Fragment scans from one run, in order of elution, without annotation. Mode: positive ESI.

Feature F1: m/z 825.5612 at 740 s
<125.001, 43>
<184.073, 1000>
<185.076, 121>
<339.287, 115>
<341.301, 49>
<389.307, 58>
<460.253, 55>
<551.508, 54>
<821.530, 113>
<822.533, 97>
<822.637, 79>
<823.637, 56>

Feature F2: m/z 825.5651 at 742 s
<184.074, 1000>
<185.079, 47>
<339.289, 134>
<821.539, 91>
<821.659, 45>
<822.635, 54>
<823.537, 56>
<823.636, 49>

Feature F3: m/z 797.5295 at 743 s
<120.965, 103>
<184.074, 902>
<185.079, 56>
<195.003, 690>
<247.239, 62>
<265.253, 57>
<339.290, 1000>
<340.294, 738>
<341.297, 193>
<361.273, 84>
<459.249, 316>
<460.250, 66>
<601.520, 101>
<625.522, 57>
<793.497, 77>
<794.512, 96>
<795.511, 428>
<797.527, 688>

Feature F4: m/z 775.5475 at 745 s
<125.001, 40>
<146.981, 145>
<184.074, 1000>
<339.290, 697>
<340.293, 221>
<433.232, 57>
<434.237, 48>
<459.249, 89>
<460.248, 95>
<593.454, 72>
<771.511, 201>
<772.520, 206>
<772.621, 225>
<773.524, 66>
<773.629, 179>

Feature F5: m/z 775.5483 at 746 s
<124.999, 66>
<146.982, 156>
<184.074, 977>
<285.235, 56>
<339.289, 1000>
<340.292, 307>
<433.231, 202>
<434.237, 74>
<435.236, 51>
<459.249, 111>
<489.241, 46>
<571.475, 51>
<593.452, 125>
<771.514, 168>
<772.520, 134>
<772.615, 185>
<773.518, 107>
<773.623, 173>

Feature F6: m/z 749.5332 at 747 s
<125.001, 61>
<184.074, 1000>
<185.075, 65>
<313.274, 220>
<314.276, 52>
<339.289, 262>
<340.293, 116>
<746.606, 180>
<747.611, 130>

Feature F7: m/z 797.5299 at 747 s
<109.098, 57>
<146.982, 61>
<176.993, 53>
<184.074, 647>
<195.004, 398>
<339.289, 1000>
<340.293, 640>
<341.296, 251>
<361.272, 101>
<437.203, 54>
<438.206, 50>
<442.241, 74>
<459.248, 573>
<460.255, 141>
<793.484, 85>
<794.503, 151>
<795.512, 191>
<797.532, 901>

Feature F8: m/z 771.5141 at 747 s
<120.964, 54>
<184.074, 1000>
<185.078, 56>
<195.004, 83>
<313.270, 290>
<314.275, 153>
<315.282, 53>
<339.290, 662>
<340.293, 233>
<341.296, 59>
<433.232, 324>
<434.235, 85>
<459.249, 181>
<460.254, 51>
<601.519, 54>
<768.594, 57>
<769.493, 99>
<771.516, 620>

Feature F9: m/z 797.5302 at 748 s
<95.086, 48>
<120.966, 94>
<184.073, 523>
<195.002, 229>
<247.242, 52>
<339.289, 1000>
<340.292, 646>
<341.298, 250>
<342.303, 52>
<361.275, 56>
<441.243, 96>
<459.248, 822>
<460.251, 253>
<463.225, 51>
<793.487, 49>
<794.493, 72>
<795.514, 156>
<797.530, 824>

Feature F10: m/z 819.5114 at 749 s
<184.073, 314>
<198.972, 59>
<339.287, 158>
<341.306, 267>
<342.311, 125>
<361.275, 158>
<365.309, 115>
<461.263, 70>
<463.221, 768>
<464.222, 235>
<465.223, 56>
<481.233, 211>
<482.238, 92>
<627.536, 101>
<628.531, 91>
<763.520, 56>
<817.493, 155>
<819.512, 1000>

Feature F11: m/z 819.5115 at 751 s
<184.073, 229>
<195.003, 92>
<339.293, 161>
<341.305, 186>
<342.306, 81>
<361.273, 139>
<362.279, 54>
<463.219, 685>
<464.221, 122>
<465.229, 59>
<481.225, 86>
<627.530, 113>
<763.530, 73>
<764.540, 64>
<815.680, 81>
<816.696, 76>
<817.494, 79>
<819.513, 1000>

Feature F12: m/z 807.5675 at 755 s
<146.981, 44>
<184.072, 1000>
<186.074, 47>
<207.998, 80>
<668.515, 48>
<803.544, 89>
<804.552, 211>
<805.551, 116>
<807.563, 129>

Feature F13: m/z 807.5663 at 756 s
<124.998, 64>
<146.981, 46>
<184.073, 1000>
<185.076, 132>
<207.995, 52>
<625.508, 57>
<704.525, 53>
<803.528, 81>
<804.538, 83>
<805.538, 93>
<807.557, 81>

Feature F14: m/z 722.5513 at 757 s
<124.999, 64>
<146.981, 233>
<184.073, 1000>
<185.078, 129>
<313.274, 59>
<361.270, 52>
<521.455, 117>
<667.423, 42>
<720.584, 393>
<720.688, 47>
<722.552, 903>

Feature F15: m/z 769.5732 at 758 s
<98.983, 52>
<124.998, 48>
<146.982, 99>
<184.073, 1000>
<185.076, 59>
<195.008, 82>
<313.273, 497>
<314.276, 207>
<339.290, 534>
<340.294, 140>
<341.303, 47>
<415.222, 61>
<433.234, 152>
<434.234, 48>
<459.246, 156>
<463.229, 49>
<713.514, 154>
<714.509, 176>

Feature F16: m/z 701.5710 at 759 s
<184.074, 1000>

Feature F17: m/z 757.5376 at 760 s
<125.001, 49>
<184.074, 1000>
<185.077, 72>
<339.290, 184>
<754.536, 113>
<755.542, 112>

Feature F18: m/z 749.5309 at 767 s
<121.104, 55>
<146.981, 46>
<184.074, 1000>
<185.075, 242>
<186.079, 44>
<195.003, 149>
<313.275, 80>
<339.290, 78>
<361.274, 119>
<388.263, 61>
<577.517, 305>
<578.520, 69>
<726.515, 58>
<745.490, 94>
<746.499, 110>
<746.608, 237>
<747.492, 63>
<747.606, 216>

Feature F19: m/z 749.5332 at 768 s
<146.982, 59>
<184.074, 1000>
<185.079, 99>
<195.002, 149>
<239.234, 42>
<313.277, 49>
<339.291, 56>
<577.516, 283>
<578.520, 84>
<745.493, 60>
<746.500, 86>
<746.601, 196>
<747.610, 181>
<749.536, 61>

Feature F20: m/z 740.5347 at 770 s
<109.101, 50>
<184.075, 260>
<239.238, 60>
<313.271, 106>
<551.503, 1000>
<552.507, 379>
<553.514, 91>
<599.500, 56>

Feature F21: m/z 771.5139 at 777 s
<184.073, 736>
<195.003, 1000>
<196.005, 49>
<339.291, 58>
<577.517, 132>
<578.522, 412>
<579.526, 175>
<580.534, 47>
<771.514, 687>

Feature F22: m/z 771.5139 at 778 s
<184.074, 697>
<195.003, 988>
<196.006, 53>
<265.252, 76>
<339.286, 58>
<577.517, 201>
<578.521, 352>
<579.522, 255>
<580.521, 56>
<603.539, 56>
<771.514, 1000>

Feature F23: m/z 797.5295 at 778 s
<146.981, 99>
<176.994, 113>
<184.073, 732>
<195.003, 1000>
<198.974, 216>
<265.253, 69>
<339.291, 143>
<340.296, 83>
<459.251, 156>
<603.528, 142>
<604.542, 563>
<605.539, 309>
<606.550, 90>
<793.498, 213>
<794.500, 395>
<794.606, 101>
<795.503, 153>
<797.532, 983>

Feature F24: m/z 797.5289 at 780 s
<135.118, 66>
<176.992, 71>
<184.074, 536>
<195.003, 943>
<198.975, 295>
<216.987, 65>
<339.290, 218>
<340.295, 119>
<459.252, 70>
<603.536, 154>
<604.535, 383>
<605.536, 164>
<606.534, 69>
<793.492, 292>
<794.493, 376>
<794.608, 68>
<795.505, 130>
<797.533, 1000>

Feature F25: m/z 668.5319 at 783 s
<341.311, 183>
<665.454, 125>
<668.528, 1000>

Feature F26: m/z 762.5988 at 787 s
<135.120, 45>
<184.074, 250>
<265.251, 85>
<313.271, 57>
<339.290, 104>
<575.509, 42>
<577.521, 1000>
<578.524, 155>
<623.504, 57>
<624.505, 46>
<758.554, 49>
<760.588, 48>
<760.641, 44>
<762.599, 94>

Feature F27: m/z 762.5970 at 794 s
<184.075, 471>
<186.078, 58>
<239.235, 42>
<265.252, 67>
<577.517, 1000>
<578.519, 111>
<752.527, 42>
<760.591, 54>
<760.642, 58>
<762.606, 100>

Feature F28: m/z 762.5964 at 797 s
<146.979, 65>
<155.143, 45>
<184.073, 728>
<185.076, 68>
<239.230, 46>
<265.250, 50>
<339.290, 66>
<577.518, 1000>
<578.518, 111>
<623.488, 54>
<727.532, 42>
<758.549, 70>
<760.583, 64>
<760.635, 68>
<762.594, 161>

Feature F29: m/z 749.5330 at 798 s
<124.998, 91>
<146.981, 573>
<184.074, 1000>
<185.073, 142>
<195.010, 80>
<360.258, 82>
<390.277, 95>
<439.221, 95>
<547.467, 172>
<570.464, 81>
<577.522, 224>
<578.517, 116>
<607.505, 96>
<693.449, 156>
<726.507, 100>
<746.605, 274>
<747.609, 269>
<749.531, 125>

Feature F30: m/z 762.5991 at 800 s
<125.000, 51>
<184.073, 614>
<185.075, 96>
<239.235, 43>
<265.252, 45>
<313.273, 60>
<339.285, 116>
<577.517, 1000>
<578.520, 69>
<704.524, 40>
<715.512, 42>
<730.539, 41>
<752.523, 49>
<758.551, 60>
<759.638, 51>
<762.596, 146>

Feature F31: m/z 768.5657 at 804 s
<149.133, 62>
<176.991, 53>
<184.073, 429>
<185.071, 57>
<195.003, 347>
<247.237, 59>
<265.251, 115>
<267.270, 57>
<313.270, 97>
<339.291, 106>
<340.297, 58>
<341.309, 58>
<362.934, 58>
<577.519, 1000>
<578.518, 380>
<579.523, 226>
<709.502, 51>
<766.556, 51>

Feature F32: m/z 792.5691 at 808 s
<109.097, 69>
<146.983, 79>
<184.073, 158>
<185.079, 54>
<195.006, 60>
<198.972, 86>
<247.240, 66>
<265.253, 79>
<339.289, 207>
<340.296, 53>
<341.301, 161>
<603.533, 1000>
<604.535, 425>
<605.541, 112>
<726.512, 50>
<788.600, 101>
<789.605, 88>
<790.531, 76>

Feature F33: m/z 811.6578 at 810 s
<124.998, 66>
<146.983, 148>
<184.073, 1000>
<185.075, 183>
<186.079, 42>
<627.535, 55>
<807.570, 209>
<808.569, 256>
<809.567, 69>
<809.662, 76>
<811.662, 75>

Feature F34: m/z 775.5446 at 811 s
<146.981, 166>
<184.073, 1000>
<185.077, 73>
<195.001, 46>
<339.286, 82>
<341.302, 41>
<385.276, 56>
<390.270, 42>
<573.489, 42>
<574.487, 47>
<595.470, 65>
<603.534, 68>
<771.512, 134>
<772.518, 89>
<772.611, 158>
<773.515, 85>
<773.623, 138>

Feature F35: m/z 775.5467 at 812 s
<124.998, 66>
<146.982, 182>
<184.073, 1000>
<185.076, 73>
<186.075, 56>
<195.002, 129>
<339.287, 86>
<341.305, 93>
<342.311, 47>
<385.267, 67>
<390.282, 88>
<573.487, 60>
<595.471, 67>
<603.531, 47>
<771.505, 146>
<772.522, 212>
<772.617, 168>
<773.623, 142>

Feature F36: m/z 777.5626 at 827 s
<146.982, 148>
<184.073, 1000>
<339.289, 282>
<340.291, 88>
<341.303, 274>
<342.301, 95>
<385.272, 78>
<386.275, 70>
<465.232, 47>
<573.490, 62>
<591.532, 156>
<595.470, 51>
<596.471, 46>
<719.482, 50>
<741.542, 72>
<773.533, 45>
<774.544, 80>
<775.539, 66>

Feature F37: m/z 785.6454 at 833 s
<120.964, 45>
<146.983, 41>
<164.009, 45>
<184.073, 1000>
<185.074, 65>
<195.002, 99>
<647.501, 79>
<782.575, 55>

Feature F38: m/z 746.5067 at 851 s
<120.965, 141>
<135.115, 67>
<164.008, 72>
<184.072, 904>
<185.075, 75>
<200.951, 82>
<279.268, 127>
<385.271, 74>
<463.213, 85>
<472.906, 63>
<601.518, 115>
<602.519, 172>
<603.519, 73>
<605.490, 65>
<623.496, 75>
<703.458, 144>
<744.555, 126>
<746.504, 1000>

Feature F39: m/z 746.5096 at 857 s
<120.965, 95>
<124.999, 106>
<135.117, 65>
<146.980, 106>
<164.008, 173>
<184.074, 1000>
<185.074, 111>
<279.269, 101>
<361.278, 108>
<364.261, 67>
<601.522, 93>
<602.524, 73>
<605.491, 99>
<609.521, 78>
<742.534, 63>
<743.532, 65>
<744.557, 348>
<746.508, 521>

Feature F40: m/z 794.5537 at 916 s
<125.000, 67>
<146.979, 90>
<184.073, 1000>
<313.268, 71>
<542.489, 151>
<587.505, 84>
<621.469, 97>
<622.472, 82>
<725.551, 207>
<726.558, 86>
<727.549, 65>
<780.545, 65>
<782.562, 274>
<783.567, 151>
<784.571, 74>
<790.552, 72>
<791.564, 71>
<792.576, 211>

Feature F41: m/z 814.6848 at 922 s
<146.982, 99>
<184.073, 1000>
<185.077, 80>
<186.075, 42>
<810.594, 69>
<811.599, 112>
<811.661, 62>
<812.565, 47>
<812.671, 73>

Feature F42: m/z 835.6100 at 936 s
<146.981, 92>
<184.074, 1000>
<185.076, 86>
<650.576, 89>
<652.614, 54>
<725.559, 75>
<768.486, 100>
<782.576, 55>
<804.546, 61>
<805.555, 50>
<831.578, 58>
<832.585, 261>
<833.580, 167>
<835.601, 130>

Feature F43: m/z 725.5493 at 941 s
<133.101, 67>
<146.982, 226>
<184.073, 279>
<266.281, 88>
<279.263, 81>
<330.277, 74>
<361.273, 817>
<362.274, 239>
<363.272, 70>
<364.260, 420>
<365.265, 119>
<484.289, 107>
<542.489, 377>
<543.490, 81>
<583.505, 380>
<584.513, 91>
<666.486, 73>
<725.548, 1000>

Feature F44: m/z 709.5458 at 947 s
<184.074, 1000>
<185.076, 113>
<706.539, 337>
<707.542, 205>

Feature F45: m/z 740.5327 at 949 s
<109.098, 67>
<146.981, 85>
<184.074, 1000>
<265.250, 61>
<306.275, 50>
<313.278, 55>
<535.468, 51>
<599.510, 98>
<600.518, 73>
<601.514, 285>
<602.526, 102>
<706.541, 55>
<740.539, 205>

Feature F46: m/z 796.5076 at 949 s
<125.000, 56>
<146.981, 210>
<184.074, 1000>
<185.077, 115>
<546.476, 56>
<621.484, 102>
<622.495, 90>
<666.491, 46>
<725.551, 100>
<728.518, 112>
<782.574, 359>
<783.576, 144>
<784.572, 75>
<792.585, 85>
<793.586, 103>
<794.517, 91>
<794.579, 53>
<796.506, 65>

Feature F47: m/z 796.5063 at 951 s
<146.981, 208>
<167.979, 50>
<184.074, 1000>
<185.078, 102>
<523.472, 43>
<542.493, 76>
<545.458, 87>
<621.489, 63>
<725.551, 53>
<728.518, 96>
<729.513, 76>
<782.568, 284>
<783.570, 113>
<793.546, 63>
<793.593, 89>
<794.541, 96>
<796.503, 133>

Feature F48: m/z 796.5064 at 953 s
<146.982, 215>
<184.073, 1000>
<339.287, 60>
<523.469, 85>
<542.486, 61>
<545.448, 100>
<621.493, 77>
<669.454, 65>
<725.552, 117>
<726.544, 74>
<728.520, 235>
<729.518, 83>
<782.569, 173>
<783.567, 110>
<792.583, 113>
<793.599, 108>
<794.552, 99>
<796.507, 286>

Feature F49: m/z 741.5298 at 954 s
<146.982, 95>
<184.073, 1000>
<185.076, 50>
<337.271, 44>
<571.455, 75>
<601.518, 471>
<602.521, 146>
<603.526, 83>
<706.540, 45>
<725.541, 89>
<728.524, 81>
<729.526, 41>
<732.559, 83>
<738.503, 47>
<741.530, 69>

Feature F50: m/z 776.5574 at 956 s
<146.981, 79>
<164.006, 72>
<184.073, 1000>
<185.078, 66>
<387.288, 71>
<390.271, 73>
<391.296, 42>
<545.452, 65>
<635.534, 41>
<636.544, 40>
<725.560, 67>
<728.521, 128>
<754.533, 84>
<772.524, 74>
<773.519, 83>
<773.629, 81>
<776.561, 129>

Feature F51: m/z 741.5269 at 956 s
<146.983, 96>
<184.073, 1000>
<185.075, 71>
<265.252, 69>
<599.489, 53>
<601.518, 608>
<602.526, 333>
<667.493, 50>
<669.433, 95>
<695.448, 84>
<706.526, 55>
<725.554, 84>
<728.516, 203>
<729.517, 91>
<732.548, 163>
<738.513, 99>
<741.532, 61>

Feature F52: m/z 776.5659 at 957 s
<146.982, 208>
<184.075, 1000>
<185.076, 98>
<390.275, 74>
<542.501, 76>
<545.471, 54>
<621.464, 60>
<635.546, 57>
<725.547, 47>
<726.548, 86>
<728.525, 219>
<754.532, 100>
<755.525, 51>
<772.506, 63>
<773.532, 89>
<773.614, 46>
<774.632, 160>
<776.563, 185>

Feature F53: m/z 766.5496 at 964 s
<146.982, 152>
<184.074, 1000>
<185.079, 97>
<549.487, 47>
<571.458, 41>
<627.535, 47>
<706.537, 111>
<707.544, 41>
<728.518, 109>
<729.520, 52>
<732.550, 69>
<733.558, 55>
<754.534, 77>
<755.541, 47>
<762.607, 74>
<763.605, 65>
<764.509, 44>
<764.608, 51>

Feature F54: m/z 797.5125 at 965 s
<146.982, 296>
<184.074, 1000>
<185.073, 117>
<195.002, 93>
<523.477, 137>
<524.475, 98>
<545.455, 177>
<546.448, 77>
<605.552, 224>
<606.551, 74>
<728.521, 312>
<729.519, 125>
<755.536, 104>
<794.536, 150>
<794.595, 108>
<795.525, 73>
<795.598, 92>
<797.512, 118>

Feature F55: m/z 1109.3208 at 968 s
<146.979, 109>
<184.074, 887>
<571.479, 100>
<669.445, 94>
<695.467, 157>
<696.465, 150>
<706.538, 126>
<707.537, 135>
<725.549, 101>
<728.521, 393>
<729.524, 200>
<730.538, 120>
<732.559, 661>
<733.564, 337>
<754.539, 1000>
<755.542, 585>
<756.536, 198>
<758.566, 111>

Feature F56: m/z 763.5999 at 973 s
<184.074, 1000>
<185.077, 126>
<186.077, 54>
<759.573, 260>
<760.578, 181>
<761.583, 67>
<763.604, 50>

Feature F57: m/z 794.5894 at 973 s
<146.983, 125>
<184.074, 1000>
<185.076, 108>
<265.251, 46>
<605.552, 299>
<606.551, 168>
<728.518, 61>
<732.545, 44>
<754.536, 108>
<755.537, 51>
<780.553, 60>
<790.618, 72>
<791.628, 61>
<792.586, 223>
<794.588, 65>

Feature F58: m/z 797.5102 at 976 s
<146.980, 188>
<184.073, 1000>
<185.077, 112>
<195.002, 131>
<339.288, 100>
<546.468, 77>
<605.551, 444>
<606.560, 183>
<607.557, 68>
<669.449, 57>
<728.518, 105>
<729.522, 73>
<754.540, 64>
<758.568, 60>
<780.536, 128>
<793.593, 107>
<794.588, 156>
<797.519, 111>

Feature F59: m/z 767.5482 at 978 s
<146.982, 228>
<184.074, 1000>
<185.076, 121>
<571.472, 78>
<579.535, 40>
<597.485, 47>
<627.532, 77>
<695.459, 96>
<732.549, 62>
<754.531, 175>
<755.534, 94>
<758.564, 88>
<759.571, 41>

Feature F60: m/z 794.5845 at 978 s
<146.980, 176>
<184.073, 1000>
<185.075, 118>
<339.284, 51>
<605.545, 407>
<606.552, 214>
<651.534, 91>
<652.520, 78>
<725.569, 50>
<728.527, 47>
<729.521, 52>
<754.539, 66>
<758.557, 51>
<780.545, 89>
<781.556, 52>
<790.626, 85>
<792.585, 312>
<794.585, 92>

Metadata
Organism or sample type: Homo sapiens
MS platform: maXis
Preparation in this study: Tissue sections extracted with ethyl acetate:methanol:water 2:2:1 (1 ml/g), dried, analysed by LC-MS/MS on a maXis high-resolution QTOF.
Clinical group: cystic fibrosis
Material: lung tissue
Extract: ethyl acetate:methanol:water 2:2:1
Title: Cystic Fibrosis Human lung tissue
